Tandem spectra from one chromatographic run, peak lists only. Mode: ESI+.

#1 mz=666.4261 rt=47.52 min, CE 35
mz;INTENSITY %
265.016;3
353.115;4
605.173;3
649.239;100

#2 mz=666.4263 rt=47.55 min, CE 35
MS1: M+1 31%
mz;INTENSITY %
265.171;3
309.125;4
649.156;100

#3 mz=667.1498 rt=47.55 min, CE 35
mz;INTENSITY %
271.063;11
287.144;8
309.028;3
519.149;4
535.146;9
605.238;3
649.140;100
650.173;5

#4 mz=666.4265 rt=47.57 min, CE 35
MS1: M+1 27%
mz;INTENSITY %
265.074;4
309.072;4
353.087;3
397.089;3
649.169;100

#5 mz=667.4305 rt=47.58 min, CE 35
mz;INTENSITY %
271.081;18
287.059;13
309.162;4
519.147;8
535.150;14
649.179;100
650.195;28

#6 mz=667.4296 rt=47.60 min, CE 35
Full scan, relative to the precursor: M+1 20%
mz;INTENSITY %
265.124;3
271.087;15
287.107;10
353.213;3
519.068;6
535.183;10
649.206;100
650.274;25

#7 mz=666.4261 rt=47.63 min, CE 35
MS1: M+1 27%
mz;INTENSITY %
271.116;13
287.114;8
309.040;4
353.183;4
519.076;7
535.193;9
649.185;100
650.214;31

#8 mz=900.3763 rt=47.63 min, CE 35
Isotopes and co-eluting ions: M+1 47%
mz;INTENSITY %
261.096;15
275.134;11
277.123;6
293.992;4
300.295;5
312.223;9
330.236;100
390.160;11
422.139;7
456.100;4
465.331;10
491.263;6
507.184;14
535.250;8
562.354;4
577.398;5
580.248;23
604.241;11
606.333;17
701.238;4
716.251;60
719.337;5
758.389;19
785.298;37
813.292;28
864.154;4
882.284;21
883.389;10

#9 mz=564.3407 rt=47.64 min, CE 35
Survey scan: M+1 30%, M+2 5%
mz;INTENSITY %
190.959;15
234.953;16
278.964;11
322.870;8
366.999;7
411.052;6
528.988;100

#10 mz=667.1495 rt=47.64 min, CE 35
mz;INTENSITY %
271.104;6
309.081;3
353.088;3
535.125;3
649.202;100
650.268;8

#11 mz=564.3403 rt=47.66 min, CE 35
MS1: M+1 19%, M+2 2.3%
mz;INTENSITY %
191.021;18
234.953;20
278.934;13
323.077;9
367.006;10
411.020;8
486.946;4
528.516;19
529.126;100

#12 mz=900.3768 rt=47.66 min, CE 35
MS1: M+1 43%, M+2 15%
mz;INTENSITY %
261.130;18
275.123;12
277.089;4
286.260;4
294.174;4
300.266;4
312.164;7
330.267;100
390.160;18
422.142;6
465.296;8
491.295;6
507.180;10
535.145;12
571.281;4
577.336;6
580.270;24
604.329;13
606.289;16
701.309;4
716.214;70
719.363;6
758.425;13
785.265;37
813.351;30
864.233;6
882.301;24
883.404;5

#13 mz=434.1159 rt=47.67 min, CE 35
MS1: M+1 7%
mz;INTENSITY %
271.183;82
272.082;100

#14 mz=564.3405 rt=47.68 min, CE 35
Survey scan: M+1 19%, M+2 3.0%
mz;INTENSITY %
191.075;15
234.995;18
279.079;10
322.969;8
367.068;9
411.144;6
528.990;100

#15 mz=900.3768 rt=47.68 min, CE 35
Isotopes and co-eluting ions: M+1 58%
mz;INTENSITY %
261.099;15
275.131;15
277.142;8
286.077;4
312.133;12
330.232;100
390.254;15
399.223;5
422.130;5
456.196;5
464.215;5
465.263;9
491.186;8
507.245;9
535.110;18
562.219;5
577.335;5
580.275;28
604.244;11
606.172;19
701.232;6
716.302;66
719.228;8
758.493;17
785.240;38
813.273;30
882.271;16
883.377;9

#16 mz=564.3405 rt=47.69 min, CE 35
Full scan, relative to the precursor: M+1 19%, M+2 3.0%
mz;INTENSITY %
190.951;10
234.991;12
271.033;74
278.956;7
322.943;7
366.977;6
403.142;3
410.985;4
433.121;36
529.031;100
530.067;16

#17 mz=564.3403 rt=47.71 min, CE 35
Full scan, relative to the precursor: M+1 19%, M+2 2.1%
mz;INTENSITY %
190.973;9
234.998;12
271.101;29
278.902;8
322.980;6
367.025;6
411.155;5
433.056;15
529.020;100
530.060;8

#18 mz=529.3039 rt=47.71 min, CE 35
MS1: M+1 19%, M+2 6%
mz;INTENSITY %
189.064;15
191.012;100
232.779;8
235.112;75
245.237;5
276.793;12
278.873;28
281.253;6
321.091;7
325.182;5
331.089;5
333.163;4
335.287;6
343.116;5
344.024;5
352.901;6
367.152;27
397.388;5
410.968;19
483.241;22
485.428;44
487.037;10
488.099;28
493.157;8
497.239;10
511.122;55
512.197;4
520.070;4

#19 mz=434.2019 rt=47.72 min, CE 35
mz;INTENSITY %
271.090;42
272.053;100

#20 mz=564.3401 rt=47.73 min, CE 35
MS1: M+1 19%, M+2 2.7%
mz;INTENSITY %
191.054;10
235.006;14
271.091;23
278.993;8
322.994;6
367.005;7
411.089;5
433.098;12
528.963;100
530.033;13

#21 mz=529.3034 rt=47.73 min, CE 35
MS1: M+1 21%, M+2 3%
mz;INTENSITY %
178.947;8
188.975;31
191.081;100
233.180;25
235.069;61
263.144;7
278.999;40
301.783;10
321.245;11
322.945;15
335.086;8
343.059;9
353.382;13
356.279;11
367.193;56
410.678;9
423.348;7
438.803;9
465.086;8
469.171;14
483.219;19
485.260;29
486.723;12
487.996;60
492.536;8
493.251;9
501.056;8
511.306;89

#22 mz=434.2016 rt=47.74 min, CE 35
mz;INTENSITY %
271.069;44
272.086;100

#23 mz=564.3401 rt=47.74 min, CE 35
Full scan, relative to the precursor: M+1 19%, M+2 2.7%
mz;INTENSITY %
190.983;13
191.989;9
193.002;7
234.933;11
236.001;10
236.968;6
271.101;47
272.135;56
278.948;8
280.015;6
281.029;5
323.112;5
324.079;7
325.049;4
367.120;5
368.060;8
369.117;6
411.016;4
412.089;5
433.073;11
434.121;35
529.326;19
530.052;100
531.035;98

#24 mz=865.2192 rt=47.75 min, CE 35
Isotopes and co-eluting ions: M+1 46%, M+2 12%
mz;INTENSITY %
271.066;19
301.348;8
364.340;9
422.432;9
437.523;24
449.273;8
461.285;8
489.285;19
581.632;16
610.410;12
684.412;16
685.398;53
689.085;100
689.758;22
701.073;18
703.330;22
728.389;10
744.607;11
745.630;20
787.169;8
803.529;14
815.647;9
821.510;90
829.465;51
833.346;19
846.461;14
847.276;85
848.313;16

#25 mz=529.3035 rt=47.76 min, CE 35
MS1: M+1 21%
mz;INTENSITY %
179.044;10
188.986;32
191.124;63
234.897;58
265.138;8
277.040;6
278.834;39
321.148;7
323.156;9
397.117;29
397.899;9
404.998;6
411.119;22
429.033;6
442.108;9
443.260;9
453.342;15
471.166;10
482.956;25
485.267;33
486.064;8
487.401;32
488.237;62
489.089;24
496.694;10
500.171;6
511.269;100
519.809;16

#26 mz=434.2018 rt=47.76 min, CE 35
mz;INTENSITY %
271.092;42
272.070;100

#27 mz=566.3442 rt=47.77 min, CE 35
mz;INTENSITY %
191.074;9
192.076;5
234.944;9
235.967;9
237.114;4
271.034;16
272.155;21
278.969;4
280.019;7
280.961;3
323.150;3
324.086;5
325.056;3
367.446;5
368.210;4
410.716;4
411.917;6
433.035;6
434.173;14
487.798;4
529.450;16
530.088;100
531.116;47

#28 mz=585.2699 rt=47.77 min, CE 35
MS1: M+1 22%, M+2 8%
mz;INTENSITY %
419.972;4
449.227;100
456.285;6
495.345;3
513.227;3
518.902;7
523.349;3
541.257;7
549.300;4
566.739;20
567.447;25
568.395;8

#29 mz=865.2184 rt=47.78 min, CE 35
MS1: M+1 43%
mz;INTENSITY %
261.235;8
423.093;7
441.270;10
494.730;9
510.341;9
535.509;30
571.179;7
586.554;12
598.478;22
617.294;10
633.387;13
649.399;11
659.801;15
688.408;9
689.397;100
703.179;50
736.101;9
744.158;13
777.586;9
786.664;23
811.311;15
814.820;13
819.305;17
821.546;13
829.368;39
836.549;8
846.654;43
847.403;96

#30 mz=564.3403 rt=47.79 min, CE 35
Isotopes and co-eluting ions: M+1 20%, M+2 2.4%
mz;INTENSITY %
190.907;16
192.028;8
193.147;6
234.960;13
235.997;9
237.074;9
271.063;27
272.149;36
278.974;8
279.967;9
280.975;5
323.171;6
324.114;5
325.135;4
367.095;6
368.103;7
369.100;4
411.128;5
412.037;6
412.965;3
433.221;7
434.196;21
488.973;3
529.398;21
530.119;100
531.028;88

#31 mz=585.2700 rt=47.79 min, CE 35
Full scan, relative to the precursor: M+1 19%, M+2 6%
mz;INTENSITY %
405.246;4
420.077;5
449.345;100
495.290;5
567.267;41
568.125;4

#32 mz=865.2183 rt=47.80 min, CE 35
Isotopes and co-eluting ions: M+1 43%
mz;INTENSITY %
249.151;13
335.361;14
405.057;9
485.044;20
518.389;10
519.915;12
523.320;9
543.126;11
544.639;11
564.373;17
588.368;27
617.185;24
681.182;11
683.581;11
685.242;46
688.120;16
689.449;100
690.485;10
700.839;14
703.316;38
763.055;25
775.300;9
777.696;18
822.606;17
829.196;11
833.306;22
837.519;26
847.083;81

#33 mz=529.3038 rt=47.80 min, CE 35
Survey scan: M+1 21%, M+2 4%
mz;INTENSITY %
190.056;15
191.036;53
191.938;26
234.069;16
235.045;35
236.066;27
280.228;17
282.325;17
322.066;9
323.719;34
339.241;25
362.907;26
368.029;18
442.999;11
448.882;11
468.264;17
471.212;14
484.236;16
486.446;11
488.496;30
489.111;76
498.361;11
502.470;15
506.601;14
511.708;10
512.335;98
513.320;100
521.663;22

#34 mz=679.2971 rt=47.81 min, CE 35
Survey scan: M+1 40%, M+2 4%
mz;INTENSITY %
371.228;3
464.201;5
490.285;5
508.175;3
522.240;100
611.323;5
629.270;10
643.230;39
647.250;34
661.251;22

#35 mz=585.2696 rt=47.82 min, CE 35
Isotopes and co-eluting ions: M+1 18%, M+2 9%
mz;INTENSITY %
181.127;4
316.989;3
337.008;4
369.186;4
449.344;100
455.371;3
539.319;6
541.271;6
567.163;15
568.230;8

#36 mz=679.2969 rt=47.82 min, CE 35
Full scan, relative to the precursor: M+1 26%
mz;INTENSITY %
464.229;5
490.278;6
508.116;3
522.233;100
611.228;5
629.172;11
643.160;38
647.259;33
661.159;24

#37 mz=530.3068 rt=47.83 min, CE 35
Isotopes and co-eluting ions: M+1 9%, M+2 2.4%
mz;INTENSITY %
188.917;14
191.063;22
191.950;23
235.011;24
236.060;8
279.920;12
311.203;6
320.130;9
322.338;7
323.024;10
323.810;15
339.201;30
354.833;12
368.116;25
381.692;10
383.188;10
410.277;21
468.202;7
480.369;7
484.147;8
487.091;14
488.333;22
489.117;74
490.028;7
498.355;7
501.656;18
512.322;100
513.293;86

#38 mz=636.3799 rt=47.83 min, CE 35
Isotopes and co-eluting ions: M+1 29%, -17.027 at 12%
mz;INTENSITY %
190.883;6
206.948;4
235.164;16
264.995;4
278.980;19
309.175;4
322.904;22
367.034;17
411.029;12
454.980;9
499.137;5
517.177;7
572.890;19
618.375;37
619.235;100

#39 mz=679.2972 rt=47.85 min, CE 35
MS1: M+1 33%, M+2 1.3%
mz;INTENSITY %
371.188;3
464.210;5
490.184;5
508.134;3
522.196;100
523.215;4
611.279;5
629.300;12
642.706;3
643.313;36
647.255;33
661.244;20

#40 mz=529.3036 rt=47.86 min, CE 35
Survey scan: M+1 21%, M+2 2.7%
mz;INTENSITY %
170.029;7
191.043;24
191.981;21
234.954;19
236.145;15
278.231;7
280.152;12
321.175;9
328.969;6
339.236;8
344.832;6
366.144;19
377.224;7
401.261;12
427.274;8
429.033;10
449.307;12
466.064;12
468.391;21
480.273;18
484.236;12
487.183;7
488.375;10
488.993;41
497.539;16
512.236;100
513.373;67
516.254;8

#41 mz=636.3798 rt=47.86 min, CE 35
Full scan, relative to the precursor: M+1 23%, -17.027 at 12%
mz;INTENSITY %
190.975;9
207.112;5
235.020;21
251.102;3
265.174;3
278.927;17
323.095;19
367.072;19
411.077;12
455.053;8
499.201;4
517.213;6
572.353;4
573.036;13
618.474;32
619.288;100

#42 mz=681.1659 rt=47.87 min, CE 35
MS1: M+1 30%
mz;INTENSITY %
286.105;8
301.113;100
463.068;24
519.174;4
522.376;18
523.226;45
524.172;7
630.198;6
644.215;26
645.285;4
648.221;23
649.241;5
662.163;14
663.272;5

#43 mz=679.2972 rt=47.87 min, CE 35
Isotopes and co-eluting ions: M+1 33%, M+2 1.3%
mz;INTENSITY %
464.216;6
465.308;5
490.195;5
491.282;4
508.082;4
509.216;3
522.220;100
523.227;80
526.189;4
612.307;5
629.206;11
630.165;12
643.199;35
644.177;40
647.267;44
648.247;35
661.191;22
662.193;25

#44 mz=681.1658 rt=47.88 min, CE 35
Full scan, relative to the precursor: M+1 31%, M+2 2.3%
mz;INTENSITY %
258.104;3
286.052;9
301.083;100
463.074;27
519.201;3
522.465;18
523.263;39
524.266;6
630.219;6
644.181;22
645.221;4
648.318;20
649.280;5
662.246;15

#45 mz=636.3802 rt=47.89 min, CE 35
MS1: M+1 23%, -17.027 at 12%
mz;INTENSITY %
190.953;7
207.069;4
234.959;26
265.188;3
279.115;22
295.110;3
322.959;27
341.187;4
367.110;20
411.083;15
429.294;6
455.034;13
498.937;8
517.296;7
573.117;19
600.591;3
618.492;50
619.228;100

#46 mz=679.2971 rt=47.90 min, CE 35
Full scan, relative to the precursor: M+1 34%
mz;INTENSITY %
371.261;3
464.255;5
465.277;5
490.254;5
491.178;4
508.052;4
522.252;100
523.201;69
611.248;4
612.250;4
619.262;3
629.266;10
630.330;10
643.236;34
644.230;36
647.309;40
648.214;35
661.219;20
662.161;20

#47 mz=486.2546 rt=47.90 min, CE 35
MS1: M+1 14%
mz;INTENSITY %
144.877;21
163.026;31
199.070;8
295.222;9
303.075;12
321.269;19
324.023;8
334.186;7
338.959;100
342.046;14
355.350;10
367.996;11
379.236;9
382.349;15
383.976;21
385.018;11
386.406;9
407.320;54
427.861;7
440.035;13
442.069;9
445.855;13
468.070;44
468.696;55
469.305;29
471.504;7
476.937;36
477.657;21

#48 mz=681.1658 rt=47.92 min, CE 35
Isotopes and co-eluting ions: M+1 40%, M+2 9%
mz;INTENSITY %
286.092;9
301.119;100
463.138;25
519.142;3
522.448;16
523.263;38
524.268;5
630.176;6
644.197;22
648.271;21
649.292;4
662.253;12

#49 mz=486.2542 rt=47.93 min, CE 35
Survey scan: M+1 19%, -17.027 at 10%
mz;INTENSITY %
237.141;18
270.228;11
284.923;9
305.978;17
317.184;8
320.293;16
320.938;13
338.319;31
339.046;66
342.075;13
361.113;13
364.447;9
382.200;28
395.759;19
415.501;9
420.394;11
421.195;21
427.469;11
428.512;9
432.232;8
442.423;26
444.475;8
455.188;26
458.329;20
468.142;100
468.800;20
469.427;10
476.729;33

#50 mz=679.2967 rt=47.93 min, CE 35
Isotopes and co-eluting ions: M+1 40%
mz;INTENSITY %
204.050;5
269.219;5
302.160;7
342.291;5
372.323;5
446.410;11
464.361;12
482.294;11
491.412;5
522.310;47
523.225;100
543.697;5
544.600;5
561.370;5
578.098;7
582.314;6
587.546;7
605.255;10
620.245;7
629.840;17
630.520;11
635.745;4
644.105;50
647.232;18
648.264;90
648.950;11
661.266;5
662.116;50

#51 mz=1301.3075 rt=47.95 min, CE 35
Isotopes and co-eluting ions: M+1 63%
mz;INTENSITY %
1138.371;100

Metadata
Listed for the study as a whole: Petroselinum crispum, blank sample
Acquired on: LTQ-FT (Thermo Fisher Scientific)
Sample: tissue: shoot; organism: Petroselinum crispum; treatment: greenhouse grown; cultivar: Paramount
Data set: LC-MS analysis of parsley
